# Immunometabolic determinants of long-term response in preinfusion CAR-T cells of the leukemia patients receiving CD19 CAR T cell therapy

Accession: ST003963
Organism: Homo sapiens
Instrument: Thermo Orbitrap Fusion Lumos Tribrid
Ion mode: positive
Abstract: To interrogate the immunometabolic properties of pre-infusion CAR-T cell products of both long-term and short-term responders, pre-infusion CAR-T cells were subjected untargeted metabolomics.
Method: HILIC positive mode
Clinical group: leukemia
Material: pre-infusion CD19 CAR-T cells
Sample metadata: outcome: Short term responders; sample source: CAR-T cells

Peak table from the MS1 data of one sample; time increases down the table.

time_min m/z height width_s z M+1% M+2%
1.82 146.980 4.2e5 112 - - -
1.82 133.101 1.3e5 42 - - -
1.82 253.143 1.1e5 93 - - -
1.82 237.149 1.1e5 36 - - -
1.82 140.126 1.0e5 16 - - -
1.82 438.379 9.7e4 8 - - -
1.82 228.123 9.0e4 11 - - -
1.83 75.100 1.0e6 9 - - -
1.83 138.091 8.5e5 18 - - -
1.83 114.091 8.4e5 4 - - -
1.83 198.149 5.7e5 103 - - -
1.83 136.112 3.5e5 60 - - -
1.83 148.039 9.2e4 8 - - -
1.84 168.102 1.6e5 17 - - -
1.85 140.082 4.5e5 4 - - -
1.85 175.098 9.7e4 5 - - -
1.85 99.075 9.7e4 3 - - -
1.85 254.139 9.5e4 11 - - -
1.86 115.087 8.2e5 3 - - -
1.86 212.991 1.2e5 64 - - -
1.86 122.101 9.5e4 6 - - -
1.87 227.128 1.2e5 98 - - -
1.87 82.065 9.2e4 18 - - -
1.88 122.100 1.0e5 4 - - -
1.89 114.091 8.7e5 4 - - -
1.91 169.986 1.1e5 7 - - -
1.91 324.202 8.9e4 17 - - -
1.92 178.986 3.2e5 34 - - -
1.92 194.005 1.3e5 22 - - -
1.92 580.361 9.0e4 13 - - -
1.92 178.282 1.2e5 3 - - -
1.92 209.117 1.2e5 113 - - -
1.93 75.100 9.5e5 37 - - -
1.93 115.087 8.7e5 6 - - -
1.93 168.982 1.8e5 84 - - -
1.93 134.081 1.5e5 18 - - -
1.94 155.974 1.6e5 4 - - -
1.94 195.102 9.7e4 97 - - -
1.94 127.075 8.9e4 5 - - -
1.95 165.991 9.4e5 61 - - -
1.95 131.162 6.9e5 16 - - -
1.95 415.201 1.8e5 16 - - -
1.95 210.160 1.1e5 15 - - -
1.96 141.983 3.1e5 59 - - -
1.96 254.018 3.1e5 82 - - -
1.96 388.254 2.0e5 9 - - -
1.96 168.066 1.2e5 26 - - -
1.96 242.212 1.1e5 20 - - -
1.96 156.991 1.1e5 46 - - -
1.96 169.122 9.9e4 17 - - -
1.96 278.175 9.3e4 33 - - -
1.96 360.202 9.2e4 8 - - -
1.96 173.092 9.0e4 4 - - -
1.97 209.013 6.5e5 53 - - -
1.97 254.024 1.3e5 59 - - -
1.97 299.100 1.1e5 36 - - -
1.98 114.091 8.1e5 3 1 11 -
1.98 139.988 8.0e5 69 - - -
1.98 184.002 2.1e5 51 - - -
1.98 169.002 1.7e5 39 - - -
1.98 223.926 1.5e5 23 - - -
1.98 151.975 1.4e5 38 - - -
1.98 185.997 9.7e4 19 - - -
1.99 174.149 7.9e5 22 1 14 -
2.00 144.982 9.7e5 119 - - -
2.00 169.966 1.3e5 70 - - -
2.00 361.961 1.2e5 48 - - -
2.01 194.997 6.2e5 59 - - -
2.01 152.071 2.9e5 96 - - -
2.01 156.138 2.1e5 61 - - -
2.01 196.995 1.2e5 31 - - -
2.01 188.128 1.1e5 12 - - -
2.01 169.986 1.0e5 21 - - -
2.01 115.087 8.0e5 4 - - -
2.01 432.280 1.3e5 10 - - -
2.01 402.988 1.2e5 36 - - -
2.01 187.225 1.0e5 11 - - -
2.01 225.922 1.0e5 30 - - -
2.01 316.176 9.3e4 21 - - -
2.02 167.986 4.2e5 40 - - -
2.02 101.079 1.8e5 90 - - -
2.02 181.086 1.1e5 19 - - -
2.02 365.145 9.0e4 7 - - -
2.03 208.021 1.5e5 35 - - -
2.03 127.075 9.2e4 9 - - -
2.04 110.071 9.3e5 2 - - -
2.04 140.082 6.0e5 5 - - -
2.04 122.071 4.7e5 5 - - -
2.04 112.087 3.5e5 5 - - -
2.04 202.108 3.2e5 8 - - -
2.04 166.098 1.1e5 4 - - -
2.04 241.119 1.1e5 5 - - -
2.04 100.039 1.1e5 6 - - -
2.04 142.097 1.0e5 11 - - -
2.04 214.988 9.2e4 15 - - -
2.05 326.378 1.5e5 10 - - -
2.05 289.257 1.5e5 102 - - -
2.05 74.099 1.4e5 7 - - -
2.06 226.144 9.7e4 12 - - -
2.07 168.113 9.0e4 14 - - -
2.08 191.154 1.1e5 60 - - -
2.09 115.087 8.7e5 3 - - -
2.09 180.982 1.2e5 32 - - -
2.09 114.102 9.8e4 11 - - -
2.10 96.056 1.9e5 13 - - -
2.10 179.107 1.6e5 9 - - -
2.10 180.138 1.3e5 13 - - -
2.10 476.306 1.1e5 13 - - -
2.10 265.143 9.0e4 19 - - -
2.11 114.091 9.4e5 17 - - -
2.11 227.009 1.1e5 72 - - -
2.11 213.148 1.1e5 18 - - -
2.11 759.572 9.1e4 9 - - -
2.12 124.039 1.1e5 146 - - -
2.12 721.506 1.1e5 28 - - -
2.13 115.087 7.8e5 3 - - -
2.14 184.170 9.6e4 23 - - -
2.15 190.144 1.0e5 28 - - -
2.15 214.983 1.0e5 7 - - -
2.17 122.101 1.4e5 10 - - -
2.18 86.079 1.2e5 5 - - -
2.18 438.379 1.1e5 54 - - -
2.18 197.117 1.0e5 17 - - -
2.18 612.182 1.0e5 27 - - -
2.18 107.060 9.9e4 5 - - -
2.19 115.086 9.3e5 3 - - -
2.19 360.363 6.9e5 12 1 25 -
2.19 116.107 2.9e5 104 - - -
2.19 208.154 2.2e5 23 - - -
2.19 113.046 2.0e5 52 - - -
2.19 223.133 1.2e5 78 - - -
2.19 198.112 1.1e5 54 - - -
2.19 263.094 1.1e5 2 - - -
2.19 251.128 9.1e4 12 - - -
2.19 225.112 9.0e4 7 - - -
2.20 140.082 5.2e5 4 - - -
2.20 163.098 4.2e5 4 - - -
2.20 122.071 3.2e5 6 - - -
2.20 161.082 1.5e5 4 - - -
2.20 81.070 1.5e5 113 - - -
2.20 114.074 9.9e4 3 - - -
2.22 113.107 7.9e5 8 - - -
2.22 333.335 4.2e5 11 - - -
2.22 340.259 1.8e5 27 - - -
2.22 165.091 1.5e5 64 - - -
2.22 300.290 1.3e5 60 - - -
2.22 348.202 9.9e4 82 - - -
2.23 110.071 5.8e5 6 - - -
2.23 112.087 3.8e5 4 - - -
2.23 149.082 2.0e5 6 - - -
2.23 136.087 2.0e5 5 - - -
2.23 165.113 1.7e5 2 - - -
2.23 138.103 1.3e5 5 - - -
2.23 154.098 9.6e4 17 - - -
2.23 84.044 9.2e4 4 - - -
2.23 580.361 9.1e4 4 - - -
2.23 334.186 9.0e4 21 - - -
2.24 196.144 2.7e5 41 - - -
2.25 211.011 1.2e5 6 - - -
2.26 186.113 1.3e5 33 - - -
2.26 184.133 9.5e4 40 - - -
2.26 438.990 9.0e4 22 - - -
2.26 123.080 9.9e5 47 - - -
2.27 74.098 2.4e5 8 - - -
2.27 74.099 2.1e5 25 - - -
2.27 186.149 1.0e5 13 - - -
2.27 330.264 9.9e4 73 - - -
2.27 122.102 9.8e4 10 - - -
2.27 236.165 9.4e4 38 - - -
2.28 214.988 1.1e5 6 - - -
2.29 110.071 8.9e5 2 - - -
2.29 140.082 5.5e5 2 - - -
2.29 122.071 4.9e5 3 - - -
2.29 151.097 3.7e5 2 - - -
2.29 112.087 3.3e5 2 - - -
2.29 126.103 3.1e5 4 - - -
2.29 149.082 2.7e5 2 - - -
2.29 128.082 1.7e5 100 - - -
2.29 155.974 1.2e5 4 - - -
2.30 139.095 1.0e5 81 - - -
2.31 308.186 1.4e5 63 - - -
2.31 200.128 1.2e5 63 - - -
2.31 134.081 9.0e4 7 - - -
2.32 222.149 3.6e5 151 - - -
2.32 265.163 2.7e5 114 - - -
2.32 415.201 1.3e5 9 - - -
2.32 121.089 1.1e5 4 - - -
2.32 211.011 1.0e5 22 - - -
2.32 392.228 9.8e4 17 - - -
2.32 265.144 9.7e4 12 - - -
2.32 311.186 9.6e4 16 - - -
2.32 95.049 9.5e4 17 - - -
2.32 154.977 9.4e4 27 - - -
2.32 286.165 9.2e4 6 - - -
2.32 253.180 9.0e4 25 - - -
2.33 220.133 1.4e5 81 - - -
2.34 111.055 3.3e5 179 - - -
2.34 114.091 7.6e5 2 - - -
2.34 175.108 1.0e5 28 - - -
2.35 71.060 1.2e5 68 - - -
2.35 294.101 1.1e5 53 - - -
2.35 525.374 9.2e4 15 - - -
2.36 113.107 7.9e5 14 - - -
2.36 438.990 1.1e5 11 - - -
2.36 186.149 1.0e5 14 - - -
2.36 325.201 9.5e4 20 - - -
2.36 365.145 9.2e4 27 - - -
2.36 189.123 9.1e4 4 - - -
2.37 122.071 6.3e5 2 - - -
2.37 163.098 5.3e5 4 - - -
2.37 112.087 4.2e5 4 - - -
2.37 101.035 4.1e5 4 - - -
2.37 136.087 3.2e5 4 - - -
2.37 190.109 2.4e5 3 - - -
2.37 138.102 2.0e5 4 - - -
2.37 192.125 1.7e5 3 - - -
2.37 158.092 1.4e5 4 - - -
2.37 128.118 1.3e5 37 - - -
2.37 142.097 9.9e4 4 - - -
2.38 193.006 1.1e5 95 - - -
2.38 294.206 1.0e5 89 - - -
2.38 327.008 9.6e4 18 - - -
2.38 159.117 9.1e4 79 - - -
2.39 138.091 9.6e5 32 - - -
2.39 130.086 3.2e5 45 - - -
2.39 368.352 3.2e5 14 - - -
2.39 342.337 2.9e5 13 - - -
2.39 179.118 2.3e5 82 - - -
2.39 217.105 1.7e5 15 - - -
2.39 251.185 1.4e5 111 - - -
2.39 147.055 1.2e5 88 - - -
2.39 207.138 1.1e5 26 - - -
2.39 362.217 1.0e5 16 - - -
2.39 482.405 9.1e4 43 - - -
2.40 180.982 9.0e4 13 - - -
2.41 119.068 1.1e5 63 - - -
2.42 298.097 8.2e5 41 - - -
2.43 161.092 1.1e5 56 - - -
2.43 121.084 1.0e5 109 - - -
2.45 115.086 9.4e5 3 - - -
2.45 274.165 1.7e5 83 - - -
2.45 332.170 1.1e5 4 - - -
2.45 352.142 9.7e4 23 - - -
2.45 156.102 9.4e4 16 - - -
2.45 366.337 9.0e4 10 - - -
2.47 126.111 2.2e5 101 - - -
2.47 165.983 1.5e5 85 - - -
2.47 89.035 1.4e5 48 - - -
2.47 340.321 1.2e5 13 - - -
2.48 170.081 4.7e5 38 - - -
2.48 238.144 1.5e5 42 - - -
2.48 374.251 1.2e5 15 - - -
2.49 114.091 8.7e5 11 - - -
2.50 115.086 9.7e5 5 - - -
2.50 161.096 8.9e4 22 - - -
2.51 470.259 4.0e5 16 1 49 -
2.51 96.056 2.5e5 4 - - -
2.51 339.184 1.6e5 15 - - -
2.51 84.056 1.3e5 7 - - -
2.51 122.100 1.2e5 6 - - -
2.51 412.342 1.1e5 65 - - -
2.51 580.361 9.6e4 16 - - -
2.51 320.207 9.0e4 4 - - -
2.51 168.138 9.0e4 20 - - -
2.51 171.101 8.9e4 4 - - -
2.51 199.180 9.1e4 37 - - -
2.52 178.284 2.7e5 5 - - -
2.52 230.139 1.0e5 4 - - -
2.52 612.182 9.3e4 9 - - -
2.52 182.092 9.1e4 10 - - -
2.55 210.113 9.4e4 12 - - -
2.56 115.086 9.8e5 3 - - -
2.56 110.071 9.3e5 3 - - -
2.56 114.091 7.8e5 3 1 9 -
2.56 151.123 1.0e5 37 - - -
2.56 165.139 9.7e4 16 - - -
2.57 340.285 1.2e5 66 - - -
2.57 127.123 9.4e4 6 - - -
2.59 163.098 9.1e5 3 - - -
2.59 122.071 8.9e5 2 - - -
2.59 136.087 5.2e5 2 - - -
2.59 202.108 5.1e5 4 - - -
2.59 112.087 4.9e5 3 - - -
2.59 151.098 4.3e5 3 - - -
2.59 149.082 4.2e5 2 - - -
2.59 138.102 4.2e5 7 - - -
2.59 137.082 4.0e5 4 - - -
2.59 161.082 3.9e5 3 - - -
2.59 126.103 3.8e5 3 - - -
2.59 109.076 3.7e5 8 - - -
2.59 76.039 3.6e5 4 - - -
2.59 190.109 2.8e5 4 - - -
2.59 138.066 2.8e5 8 - - -
2.59 175.098 2.8e5 6 - - -
2.59 165.113 2.6e5 5 - - -
2.59 179.093 2.6e5 3 - - -
2.59 153.113 2.5e5 4 - - -
2.59 148.087 2.4e5 4 - - -
2.59 177.113 2.2e5 6 - - -
2.59 134.071 2.1e5 4 - - -
2.59 176.093 1.8e5 6 - - -
2.59 216.124 1.8e5 6 - - -
2.59 217.120 1.8e5 5 - - -
2.59 192.124 1.8e5 5 - - -
2.59 167.093 1.8e5 7 - - -
2.59 166.097 1.6e5 18 - - -
2.59 154.098 1.6e5 8 - - -
2.59 241.119 1.6e5 16 - - -
2.59 120.056 1.4e5 15 - - -
2.59 156.077 1.4e5 6 - - -
2.59 188.093 1.4e5 7 - - -
2.59 107.060 1.4e5 20 - - -
2.59 165.077 1.3e5 6 - - -
2.59 128.118 1.3e5 20 - - -
2.59 152.082 1.3e5 7 - - -
2.59 100.039 1.3e5 6 - - -
2.59 183.088 1.2e5 6 - - -
2.59 228.124 1.2e5 3 - - -
2.59 184.108 1.2e5 4 - - -
2.59 108.056 1.1e5 12 - - -
2.59 142.098 9.3e4 4 - - -
2.59 84.044 9.1e4 16 - - -
2.60 158.092 1.1e5 10 - - -
2.64 74.099 1.7e5 10 - - -
2.64 207.149 9.2e4 8 - - -
2.65 123.080 7.7e5 13 1 10 -
2.65 227.184 1.0e5 3 - - -
2.65 265.144 9.3e4 21 - - -
2.66 274.274 3.5e5 24 - - -
2.66 288.290 2.2e5 22 - - -
2.66 202.228 1.3e5 12 - - -
2.66 438.989 9.8e4 27 - - -
2.67 138.091 8.3e5 31 - - -
2.67 172.108 2.1e5 37 - - -
2.67 164.057 9.2e4 37 - - -
2.68 122.071 8.8e5 4 - - -
2.68 140.082 7.1e5 2 - - -
2.68 151.098 4.6e5 4 - - -
2.68 202.108 3.2e5 5 - - -
2.68 126.066 2.7e5 5 - - -
2.68 188.093 1.7e5 4 - - -
2.68 107.060 1.7e5 8 - - -
2.68 184.108 1.3e5 7 - - -
2.68 142.097 1.1e5 18 - - -
2.69 178.123 2.5e5 83 - - -
2.69 200.093 1.1e5 3 - - -
2.69 100.050 1.0e5 12 - - -
2.69 184.170 9.4e4 43 - - -
2.69 325.201 8.9e4 40 - - -
2.70 113.107 8.3e5 12 - - -
2.70 132.102 5.1e5 24 - - -
2.70 126.103 3.5e5 9 - - -
2.70 181.122 1.1e5 54 - - -
2.70 334.186 9.0e4 8 - - -
2.71 359.231 7.6e5 18 - - -
2.71 120.081 5.5e5 52 - - -
2.71 115.075 2.6e5 73 - - -
2.71 110.060 2.1e5 147 - - -
2.71 117.102 1.9e5 136 - - -
2.71 202.205 1.4e5 20 - - -
2.71 199.180 9.5e4 21 - - -
2.72 177.113 1.5e5 5 - - -
2.72 208.097 9.4e4 6 - - -
2.72 108.056 1.0e5 5 - - -
2.73 360.236 1.3e5 18 - - -
2.73 456.243 1.0e5 15 - - -
2.76 139.087 1.2e5 52 - - -
2.77 114.091 9.2e5 13 - - -
2.77 74.099 9.6e4 4 - - -
2.78 257.127 2.0e5 16 - - -
2.78 373.963 9.1e4 27 - - -
2.79 153.139 1.1e5 81 - - -
2.79 214.988 1.1e5 29 - - -
2.80 178.283 1.6e5 7 - - -
2.80 141.078 1.9e5 61 - - -
2.80 482.405 9.1e4 21 - - -
2.82 113.107 7.6e5 8 - - -
2.82 132.102 6.1e5 26 1 11 -
2.82 93.045 1.8e5 28 - - -
2.82 194.118 1.6e5 63 - - -
2.82 186.231 1.3e5 5 - - -
2.82 186.212 1.2e5 12 - - -
2.82 225.112 1.0e5 10 - - -
2.82 372.347 1.0e5 21 - - -
2.82 242.212 9.6e4 56 - - -
2.82 168.138 9.6e4 26 - - -
2.82 316.176 9.1e4 21 - - -
2.83 163.098 9.4e5 3 - - -
2.83 140.082 8.0e5 3 - - -
2.83 122.071 7.0e5 3 - - -
2.83 112.087 5.2e5 2 - - -
2.83 202.108 4.4e5 3 - - -
2.83 115.050 4.2e5 6 - - -
2.83 136.087 4.2e5 11 - - -
2.83 149.082 3.9e5 3 - - -
2.83 151.098 3.9e5 2 - - -
2.83 145.097 3.5e5 6 - - -
2.83 101.035 3.4e5 3 - - -
2.83 138.102 3.0e5 10 - - -
2.83 161.082 2.8e5 10 - - -
